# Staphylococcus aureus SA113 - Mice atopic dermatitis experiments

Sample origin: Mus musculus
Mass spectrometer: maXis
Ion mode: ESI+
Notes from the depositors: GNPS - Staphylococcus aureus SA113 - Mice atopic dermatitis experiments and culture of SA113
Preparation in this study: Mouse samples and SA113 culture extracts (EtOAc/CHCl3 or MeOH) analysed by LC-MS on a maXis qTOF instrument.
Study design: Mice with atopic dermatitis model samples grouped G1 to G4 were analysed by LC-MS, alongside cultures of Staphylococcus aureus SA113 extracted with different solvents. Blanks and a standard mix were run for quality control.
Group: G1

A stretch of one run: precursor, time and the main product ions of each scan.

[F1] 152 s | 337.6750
[
136.0737[2]
137.0816[3]
141.0906[2]
143.1176[62]
144.0896[2]
144.1219[3]
147.0728[3]
169.0610[2]
169.0923[2]
169.1076[2]
171.1135[46]
172.1122[7]
181.0452[3]
193.1080[2]
197.1301[2]
215.1206[1]
226.1185[2]
227.1039[6]
233.1272[18]
233.1575[2]
234.1261[2]
235.1345[1]
240.1664[2]
244.1288[100]
245.1324[9]
246.0974[2]
246.1325[4]
253.1632[2]
261.1200[8]
261.1598[2]
262.1277[2]
263.8289[2]
292.1102[3]
326.1426[2]
330.1826[2]
331.1815[3]
]

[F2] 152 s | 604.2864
[
116.0716[8]
169.1069[8]
169.1324[43]
195.0968[7]
197.1277[40]
209.0901[7]
215.1375[23]
217.1200[9]
227.1016[40]
228.1033[10]
233.1337[33]
239.0635[8]
244.0866[13]
245.1091[16]
261.0696[7]
261.1236[100]
262.1264[16]
291.1322[9]
293.0974[7]
326.1705[44]
328.2166[15]
342.1790[19]
343.1734[9]
344.1815[8]
357.2213[12]
360.1704[8]
360.1958[24]
362.1727[7]
385.2438[36]
386.2555[7]
417.1418[10]
441.2381[9]
442.2383[7]
461.2014[7]
461.2347[13]
489.2391[53]
]

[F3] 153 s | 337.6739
[
84.0453[2]
130.0501[7]
136.0768[2]
143.1167[65]
144.1191[5]
147.0759[9]
171.1117[52]
172.1147[4]
173.1138[1]
227.1042[8]
228.1025[2]
233.1299[11]
234.1281[2]
244.0547[1]
244.1278[100]
245.1317[14]
261.1230[10]
262.1276[3]
268.1638[2]
269.1682[1]
289.1515[1]
330.1861[1]
]

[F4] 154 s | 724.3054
[
167.0750[10]
171.0698[7]
185.0929[24]
197.1280[7]
207.1140[11]
215.1337[8]
217.0786[38]
218.0765[6]
235.1093[21]
242.1123[11]
244.1273[10]
253.1009[17]
288.0722[7]
288.1240[10]
304.1719[7]
312.1168[13]
314.1466[22]
316.1765[8]
332.1088[7]
332.1585[12]
344.1790[7]
350.1435[9]
385.1786[11]
401.1742[7]
419.2055[8]
437.2040[100]
438.2156[8]
451.1717[7]
472.2104[7]
482.2124[9]
510.2337[7]
549.1996[7]
591.2926[8]
601.2673[7]
619.2919[10]
706.2771[7]
]

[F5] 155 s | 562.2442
[
171.0762[6]
179.0539[4]
181.0799[3]
183.1494[22]
187.0905[5]
203.1049[10]
210.0332[4]
211.1482[6]
217.1201[8]
218.1224[6]
219.0796[10]
219.1283[4]
229.1111[4]
229.1587[6]
230.1177[4]
231.0970[4]
238.0582[4]
240.1298[3]
243.1476[4]
244.1210[5]
247.0783[5]
248.1000[4]
279.1151[4]
295.1202[4]
296.1759[4]
300.1554[3]
316.1842[100]
317.1908[5]
324.1970[6]
326.1287[4]
330.1712[5]
344.1274[11]
457.2101[7]
544.2529[4]
559.7324[6]
560.2863[9]
]

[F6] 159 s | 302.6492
[
91.0554[5]
102.0576[20]
109.0569[3]
116.0715[100]
117.0718[4]
136.0730[12]
159.0865[3]
159.1183[3]
169.1334[11]
171.1110[3]
176.0843[4]
197.1297[14]
197.1699[3]
203.0656[5]
207.0966[4]
220.0984[3]
227.0748[3]
227.1044[14]
228.0970[3]
233.1291[19]
235.1189[5]
241.0355[3]
255.1588[4]
257.1518[3]
261.0954[3]
261.1228[19]
263.1269[3]
265.1241[3]
283.1874[3]
284.1659[3]
285.1177[4]
300.1279[3]
301.0783[4]
301.1368[9]
]

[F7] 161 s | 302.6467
[
95.0503[15]
102.0522[19]
115.0379[11]
115.0711[22]
116.0714[100]
117.0745[19]
136.0736[19]
139.0782[14]
144.0459[17]
153.0692[14]
153.0880[14]
162.9585[14]
169.1347[26]
185.0856[14]
189.0766[12]
189.1209[13]
197.1271[29]
211.1307[12]
219.1206[17]
227.1069[16]
233.1312[24]
238.1261[11]
241.0702[11]
247.0308[12]
251.0742[16]
261.1321[37]
262.0752[13]
262.1245[13]
268.1235[17]
271.0933[12]
282.9743[12]
283.1193[11]
283.1975[19]
287.1128[23]
301.0789[12]
301.1253[18]
]

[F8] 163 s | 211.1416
[
86.0967[2]
95.0857[4]
107.0793[4]
119.0822[3]
120.0907[3]
147.0898[3]
148.0471[3]
151.1100[3]
153.0887[8]
154.0721[3]
157.0978[4]
173.1269[4]
175.1046[2]
176.9195[1]
183.1522[11]
193.1027[2]
193.1220[3]
195.1092[4]
211.1430[100]
]

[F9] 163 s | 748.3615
[
109.0269[8]
147.1161[5]
163.0759[10]
171.0270[6]
173.0929[6]
185.0919[8]
189.1208[7]
195.1074[6]
215.0789[10]
217.1296[10]
225.1107[6]
226.1525[8]
233.0955[17]
236.0969[13]
244.1646[67]
245.1338[6]
261.0891[25]
265.1410[13]
287.1464[6]
332.2135[9]
357.1100[6]
358.1418[16]
372.1834[6]
375.1930[7]
383.1992[7]
392.2285[5]
469.1576[6]
477.2071[7]
483.0334[7]
488.0784[6]
488.2916[20]
489.2986[7]
574.5583[5]
610.2276[5]
744.4070[6]
748.3698[100]
]

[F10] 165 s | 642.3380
[
115.0880[3]
132.0881[3]
171.1182[3]
183.1446[3]
198.1230[5]
226.1191[43]
227.1208[9]
228.1287[3]
229.1031[4]
230.1157[5]
233.0906[4]
245.1108[8]
246.1055[3]
258.0966[3]
339.1724[6]
355.1617[18]
357.1763[6]
358.1691[3]
369.1928[3]
370.1633[3]
375.1901[4]
376.1335[3]
383.1628[3]
383.2003[3]
385.2269[3]
396.2309[4]
397.1762[3]
412.1878[3]
454.2251[3]
455.2137[4]
472.1599[6]
472.2387[46]
473.2394[14]
474.2461[4]
525.2670[10]
642.3428[100]
]

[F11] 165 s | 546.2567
[
91.0530[7]
124.0168[7]
130.0816[7]
171.0739[9]
171.1108[14]
183.1476[53]
191.0705[7]
197.1015[9]
204.1366[8]
211.1442[19]
215.0871[9]
219.0864[11]
225.1183[8]
233.1298[72]
244.1613[36]
261.1223[66]
262.1330[9]
265.1389[10]
268.1662[16]
282.1268[7]
283.1538[8]
284.1210[9]
286.1743[18]
300.1904[100]
301.1937[18]
302.1862[7]
344.1276[12]
376.1851[85]
377.1899[34]
378.1927[8]
396.1599[7]
431.2281[14]
432.2280[7]
457.2097[11]
458.1951[13]
510.2024[7]
]

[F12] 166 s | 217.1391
[
78.0440[17]
97.1028[16]
125.0891[12]
143.0993[17]
195.0747[20]
199.0996[9]
217.1426[100]
]

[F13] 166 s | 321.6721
[
98.0598[11]
101.0629[10]
109.0674[9]
115.0848[18]
118.0853[43]
143.1152[100]
161.0801[9]
169.1313[9]
171.1125[100]
177.0892[13]
180.9987[15]
185.1110[10]
186.0400[9]
195.0539[11]
195.1023[18]
198.1050[9]
201.1188[9]
207.1448[15]
209.1152[10]
224.1082[11]
226.1175[37]
227.1201[17]
247.1297[15]
258.1034[18]
259.1005[9]
259.1250[25]
264.1127[12]
268.1496[15]
269.0979[10]
277.2227[9]
284.1982[12]
285.1480[14]
300.1447[11]
304.1251[9]
305.1595[52]
311.2940[11]
]

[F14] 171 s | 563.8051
[
167.0707[2]
169.1333[12]
171.0787[4]
185.1589[3]
197.0792[2]
197.1293[8]
201.1131[3]
213.1585[6]
219.0796[7]
227.1015[4]
229.1529[100]
230.1577[14]
244.1293[65]
245.1289[11]
249.0636[3]
267.1532[3]
272.1565[2]
300.1858[2]
309.1151[2]
310.2143[8]
323.1364[2]
360.1909[2]
386.1672[3]
389.1503[3]
409.2949[4]
439.7285[2]
440.2474[17]
441.2451[7]
456.6848[2]
457.2100[3]
475.1514[3]
475.2227[35]
476.2240[7]
477.2309[3]
547.1679[2]
553.3187[2]
]

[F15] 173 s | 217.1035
[
83.0884[1]
89.0592[1]
97.0989[4]
101.0556[2]
101.0970[1]
103.0357[1]
111.0415[10]
115.0396[1]
123.0779[1]
127.0705[1]
129.0574[3]
130.0566[1]
135.0468[1]
153.0777[1]
153.9073[1]
155.0672[9]
156.0682[1]
162.0667[1]
163.0788[1]
170.1181[1]
173.0801[23]
173.1207[1]
174.0855[4]
175.0874[1]
181.1250[1]
183.0670[1]
187.0684[1]
199.0965[4]
199.1260[1]
201.1155[1]
208.1075[1]
217.1062[100]
]

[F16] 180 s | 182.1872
[
119.0861[56]
124.0845[27]
163.1050[24]
165.0896[100]
177.9788[19]
]

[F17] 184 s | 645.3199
[
86.0672[12]
171.1144[20]
181.0494[52]
183.1502[15]
186.1160[15]
199.1098[28]
201.1128[18]
207.1029[16]
209.0859[24]
210.0982[19]
217.1375[42]
227.0426[15]
227.1061[31]
228.0965[17]
229.1578[12]
243.1335[13]
244.1692[12]
245.1350[13]
246.1410[17]
264.1300[23]
267.1520[22]
302.1537[14]
304.1537[13]
340.0705[14]
340.1309[100]
341.1418[21]
350.1665[16]
358.1424[27]
367.2065[19]
382.1789[13]
425.2140[34]
445.3029[12]
447.2209[37]
453.2120[15]
532.2957[12]
627.3117[27]
]

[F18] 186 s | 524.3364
[
116.0690[11]
168.1004[4]
169.1330[71]
170.1391[6]
171.1071[3]
181.0483[4]
185.1644[16]
197.1268[58]
198.1344[13]
211.1450[5]
213.1599[24]
215.1353[8]
216.1425[4]
229.1481[6]
263.1104[3]
263.1452[6]
265.1387[5]
267.1559[11]
279.1272[5]
283.1158[5]
283.1510[8]
297.1249[4]
310.2099[23]
311.2127[6]
312.1905[100]
313.1947[15]
326.2038[4]
330.1579[3]
333.1203[3]
381.2898[11]
382.2901[4]
393.1835[4]
409.2822[52]
410.2815[17]
411.2896[6]
524.3397[56]
]

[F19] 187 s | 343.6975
[
106.0727[4]
112.0884[6]
139.0784[3]
155.0717[4]
157.0787[4]
157.0970[4]
163.0793[4]
169.1076[8]
170.1082[4]
172.1084[4]
179.1049[4]
181.0471[32]
182.0532[4]
183.0557[3]
183.0982[4]
183.1474[6]
197.1034[13]
199.0561[4]
200.0671[5]
207.0616[3]
214.1286[18]
217.0810[4]
217.1280[6]
229.1167[5]
229.1544[100]
230.1107[3]
230.1561[12]
231.1580[6]
247.1750[4]
278.1573[10]
295.1854[4]
307.1797[4]
311.1813[5]
312.1754[5]
325.0931[16]
325.1914[3]
]

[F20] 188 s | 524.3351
[
103.0353[8]
116.0696[25]
129.1049[7]
133.0573[6]
137.0541[8]
163.0738[8]
169.1320[53]
170.1284[9]
185.1628[30]
197.1257[68]
198.1229[7]
212.1406[7]
213.1609[22]
214.1633[8]
215.1347[9]
227.0966[7]
263.1315[14]
267.1239[15]
267.1547[71]
268.1578[7]
269.1766[7]
281.1346[6]
283.1162[23]
293.1322[10]
310.2132[19]
312.1879[100]
313.1920[32]
315.1145[6]
327.1632[8]
328.1460[7]
345.1654[6]
409.2380[18]
409.2791[69]
410.2838[15]
522.2778[7]
524.3426[69]
]

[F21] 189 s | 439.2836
[
116.0624[2]
169.0820[2]
183.1504[27]
184.1433[6]
211.1446[62]
212.1514[3]
215.1326[2]
219.1397[2]
224.0924[2]
225.1171[2]
229.1540[5]
230.1514[2]
241.1104[3]
241.1492[2]
255.1025[3]
255.1835[2]
258.0681[2]
265.1478[3]
267.1623[8]
281.1242[3]
312.1287[2]
324.2249[19]
325.2100[4]
325.2369[4]
326.2055[6]
327.1696[2]
328.2254[2]
333.0973[2]
394.6754[2]
396.1195[2]
419.1253[2]
419.2466[2]
421.1777[2]
437.1220[2]
437.2166[3]
439.2888[100]
]

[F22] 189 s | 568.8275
[
129.1026[3]
167.0712[2]
169.1287[2]
186.1261[2]
198.1239[3]
213.0872[6]
215.1400[4]
226.0843[2]
226.1199[17]
228.1323[2]
228.1712[6]
228.7932[2]
229.1590[3]
230.1127[100]
231.1146[6]
240.0771[2]
267.1529[13]
283.1611[2]
309.1490[4]
310.1391[3]
313.1621[2]
325.2019[2]
326.2040[2]
329.1806[3]
339.2018[9]
340.2057[3]
356.2104[2]
400.1951[2]
451.2249[2]
466.2227[2]
468.2469[10]
484.2819[2]
553.3254[3]
565.3109[3]
566.3808[3]
567.3091[2]
]

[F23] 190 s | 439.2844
[
106.0509[2]
115.0797[2]
116.0679[5]
126.0580[2]
130.0455[2]
166.0824[1]
183.1494[28]
184.1537[7]
188.1695[2]
211.1456[17]
212.1406[3]
213.1598[2]
227.1273[2]
229.1550[9]
230.0700[2]
230.1588[2]
239.1503[1]
245.1129[2]
257.1257[2]
267.1578[3]
280.1233[1]
284.1108[1]
297.2298[2]
306.7616[2]
324.1971[4]
324.2290[11]
325.2296[8]
326.2032[5]
327.2123[2]
343.2560[2]
344.6564[2]
364.0401[2]
364.1982[2]
399.2167[2]
437.2121[4]
439.2909[100]
]

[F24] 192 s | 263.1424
[
94.0726[2]
97.0996[5]
105.0376[1]
107.0834[2]
111.0789[2]
113.0611[1]
125.0927[16]
126.0955[4]
127.1082[2]
143.1098[1]
153.0910[1]
161.0984[2]
163.1077[1]
171.0983[5]
172.1063[1]
177.0942[3]
189.1101[47]
190.1155[2]
198.0362[2]
201.0962[2]
205.0783[1]
205.1211[1]
207.1003[1]
209.1528[2]
217.0838[2]
227.1262[99]
227.1639[3]
228.0930[1]
228.1310[3]
235.0593[2]
244.1251[3]
245.0810[3]
245.1370[100]
246.1387[15]
247.0974[2]
247.1398[1]
]

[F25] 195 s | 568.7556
[
127.0817[7]
155.0835[6]
169.0953[10]
181.0455[10]
186.1239[100]
187.1282[8]
193.0860[8]
201.1257[31]
214.1168[67]
215.1172[19]
230.1155[13]
253.0956[7]
266.1531[10]
267.1145[7]
282.1837[8]
284.1236[67]
285.1183[12]
299.1028[26]
300.1095[6]
307.1488[19]
309.1656[12]
311.1668[13]
312.1557[23]
330.1601[11]
360.1827[9]
369.2034[12]
377.1415[7]
381.2177[8]
397.2150[28]
428.1457[16]
429.2371[9]
450.2852[7]
453.1989[7]
497.2307[6]
537.7713[6]
567.1847[8]
]

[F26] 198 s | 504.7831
[
133.0615[2]
181.0461[2]
197.1288[4]
198.1239[3]
211.1606[1]
212.1038[3]
213.0849[4]
214.1527[2]
223.1502[2]
225.1256[1]
226.1175[13]
227.1259[1]
229.1497[3]
230.1134[100]
230.1612[1]
231.1161[13]
232.1213[2]
243.1402[2]
251.1502[4]
253.1572[1]
257.1846[3]
259.0961[1]
274.9945[1]
307.1765[3]
319.1506[2]
325.1832[5]
329.1919[2]
339.2075[5]
340.2172[1]
371.1829[2]
396.2129[1]
410.2786[2]
438.2635[2]
439.2774[3]
468.2449[7]
503.2510[2]
]

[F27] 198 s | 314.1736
[
87.0990[10]
95.0832[9]
113.0920[9]
118.0887[8]
121.0630[8]
121.1055[9]
127.0729[13]
127.0950[12]
132.0822[8]
132.0944[9]
153.0624[11]
155.0782[13]
155.1097[14]
166.0886[8]
169.0866[9]
172.0935[10]
175.1175[8]
193.1660[8]
211.0748[9]
214.1044[10]
217.1314[100]
225.1308[10]
229.1537[33]
235.1152[9]
245.1254[92]
246.1308[41]
266.1104[9]
267.0822[19]
274.1553[9]
277.1794[9]
281.2089[8]
295.1886[13]
296.1649[8]
299.1406[11]
302.1478[10]
304.1609[11]
]

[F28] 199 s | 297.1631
[
91.0560[6]
99.0462[3]
107.0508[7]
111.0481[3]
111.0756[3]
121.0566[4]
123.0687[3]
125.0639[4]
135.0785[5]
138.0652[3]
151.0774[4]
165.0892[5]
165.1196[3]
173.0951[2]
173.1291[2]
183.0913[3]
189.1263[3]
190.1362[3]
195.1004[4]
209.1170[3]
211.0668[3]
215.0718[5]
233.1524[3]
237.1130[10]
239.0941[3]
239.1424[2]
241.1212[3]
249.0983[3]
249.1452[4]
251.2030[3]
257.2365[4]
259.1717[2]
279.1603[7]
279.2022[6]
295.1530[4]
297.1665[100]
]

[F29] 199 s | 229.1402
[
95.0457[4]
109.0997[16]
136.1220[6]
145.0986[8]
148.1142[6]
151.1052[6]
155.1048[7]
163.1047[4]
167.0648[16]
173.1105[6]
175.1126[11]
177.0364[5]
181.1771[2]
186.9587[6]
193.0833[5]
193.1200[6]
201.0713[11]
211.1283[10]
211.1580[5]
212.1628[5]
213.0622[9]
213.1009[5]
229.1409[100]
]

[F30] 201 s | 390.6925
[
95.0480[10]
99.0710[10]
116.0701[15]
121.0622[11]
131.0718[13]
137.0592[9]
139.0753[9]
143.1168[51]
169.1258[13]
171.1136[100]
173.1136[12]
175.0733[10]
181.0822[10]
193.0947[16]
200.1006[12]
205.1371[8]
207.1384[12]
211.1404[11]
227.1700[9]
228.1258[9]
235.1292[12]
237.0444[17]
245.0480[10]
245.0755[13]
246.1296[17]
255.1012[12]
263.1428[11]
278.0918[16]
284.1422[11]
299.0406[11]
327.1757[9]
339.1943[14]
353.1820[9]
356.1652[10]
388.2324[17]
389.1747[18]
]

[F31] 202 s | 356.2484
[
86.0961[3]
132.0968[9]
141.0956[3]
142.0579[2]
160.1291[2]
169.1157[3]
169.1294[2]
170.1453[3]
171.1099[3]
175.0698[2]
179.1017[4]
180.1240[3]
181.0823[2]
181.1321[3]
193.0932[3]
197.1264[24]
207.1399[3]
211.1396[3]
212.1404[3]
213.1184[3]
227.1774[3]
238.1159[3]
257.1853[100]
258.1876[8]
261.0408[3]
268.0970[5]
279.1622[3]
283.0706[3]
301.1403[2]
315.6736[3]
338.1286[3]
339.1830[2]
340.1875[2]
354.1880[7]
354.2223[3]
356.2509[66]
]

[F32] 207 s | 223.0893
[
97.0617[95]
149.0280[66]
177.0627[100]
177.0923[41]
179.1112[78]
207.1402[62]
]

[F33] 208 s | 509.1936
[
109.0261[2]
110.0264[2]
141.0908[2]
155.0689[2]
167.0659[2]
167.1139[2]
173.0880[4]
181.0484[100]
182.0459[7]
184.0924[2]
199.0577[9]
200.0636[2]
204.0856[2]
205.0390[2]
211.0935[2]
215.0511[2]
218.1195[2]
224.1302[2]
233.0756[3]
240.0797[2]
267.0843[4]
271.0898[2]
299.1354[2]
307.1504[2]
309.1776[2]
311.1783[2]
325.0931[13]
334.2593[2]
337.2128[2]
343.0486[3]
343.0999[21]
344.1751[2]
375.2375[2]
493.2210[2]
494.2563[2]
507.2497[2]
]

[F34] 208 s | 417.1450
[
87.0540[12]
125.0962[12]
127.0625[8]
133.1009[9]
151.1144[8]
161.0967[11]
167.0684[100]
171.0643[11]
173.0594[32]
181.0460[30]
201.0480[7]
204.1285[12]
218.1084[12]
233.0497[8]
233.0892[21]
235.1009[10]
244.1693[10]
255.1244[9]
258.1670[13]
266.1707[12]
274.1602[9]
275.1624[9]
295.1737[10]
323.1842[11]
329.1591[10]
329.2112[9]
353.1826[8]
361.2306[10]
379.2482[11]
383.1901[12]
398.2165[12]
398.2596[8]
401.1617[13]
402.1317[10]
415.1836[14]
415.2325[9]
]

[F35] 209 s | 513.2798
[
86.0962[1]
101.0734[1]
148.0629[1]
171.1489[13]
172.1489[1]
181.0468[2]
182.0568[1]
183.0531[1]
185.0789[1]
195.1124[3]
199.1430[20]
200.1489[2]
217.1321[5]
227.1028[3]
242.1487[1]
245.1134[100]
246.1172[13]
247.0997[1]
305.1299[2]
342.1830[7]
343.1850[3]
355.1639[2]
358.2128[2]
373.1662[4]
414.2200[4]
414.7317[1]
427.2711[2]
455.2633[4]
456.2673[2]
472.2947[3]
486.2672[2]
495.2898[1]
511.2520[1]
511.2858[1]
511.3282[1]
513.2787[1]
]

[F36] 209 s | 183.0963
[
113.0642[13]
114.9331[3]
123.0816[6]
155.0664[6]
156.1409[9]
159.9650[5]
161.0986[7]
165.0825[8]
166.0886[7]
183.0967[100]
]

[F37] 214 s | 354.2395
[
93.0668[30]
97.0681[30]
99.0472[33]
103.0756[54]
104.0789[27]
123.0840[24]
125.0944[27]
129.0800[28]
140.0607[24]
167.0988[22]
173.1230[43]
185.0935[26]
194.0230[22]
197.1428[32]
200.0959[36]
207.0869[25]
229.1214[49]
232.1786[25]
233.0757[22]
236.1104[38]
244.1273[26]
246.1937[25]
255.1323[25]
265.1030[23]
271.0818[24]
278.1000[29]
293.0780[23]
316.1843[26]
327.1546[29]
330.1274[23]
334.1724[38]
335.1331[26]
335.1776[24]
336.1413[30]
337.1676[26]
352.2136[100]
]

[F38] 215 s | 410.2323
[
79.0539[50]
99.0478[47]
113.0572[50]
116.0709[43]
125.0639[47]
125.0980[48]
145.0837[45]
145.1027[52]
155.0673[56]
165.0702[44]
173.0429[49]
173.0858[78]
181.1156[58]
201.1268[87]
203.1093[58]
205.1216[55]
217.1429[91]
223.1283[50]
231.1443[61]
239.1715[94]
251.1174[69]
261.1225[56]
267.1648[54]
269.0840[53]
277.2094[44]
279.1251[47]
289.1344[60]
314.1619[100]
345.1602[51]
355.2032[50]
356.2214[67]
369.0596[50]
373.1742[50]
377.2643[78]
393.2118[66]
408.2076[96]
]

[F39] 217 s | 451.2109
[
111.0446[6]
123.0808[3]
129.0551[5]
148.0610[3]
155.0716[30]
156.0802[7]
163.0807[3]
163.9656[3]
165.0819[3]
173.0797[54]
174.0825[6]
179.0720[4]
195.1177[3]
199.0697[4]
217.0528[3]
217.1070[100]
218.1144[9]
225.1034[3]
235.1207[10]
239.1257[3]
249.1363[3]
261.1314[12]
262.1332[7]
297.1634[3]
323.1716[17]
324.1644[4]
345.0677[4]
345.1520[10]
347.1310[3]
389.1751[7]
399.2502[3]
414.2262[2]
415.1352[3]
431.2502[4]
433.2047[59]
434.2070[12]
]

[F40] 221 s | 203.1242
[
93.0665[8]
97.0625[4]
139.1129[19]
140.1122[5]
161.0424[5]
169.0805[4]
169.1051[2]
184.0614[6]
185.1187[10]
187.1152[5]
187.1423[7]
203.1242[100]
]
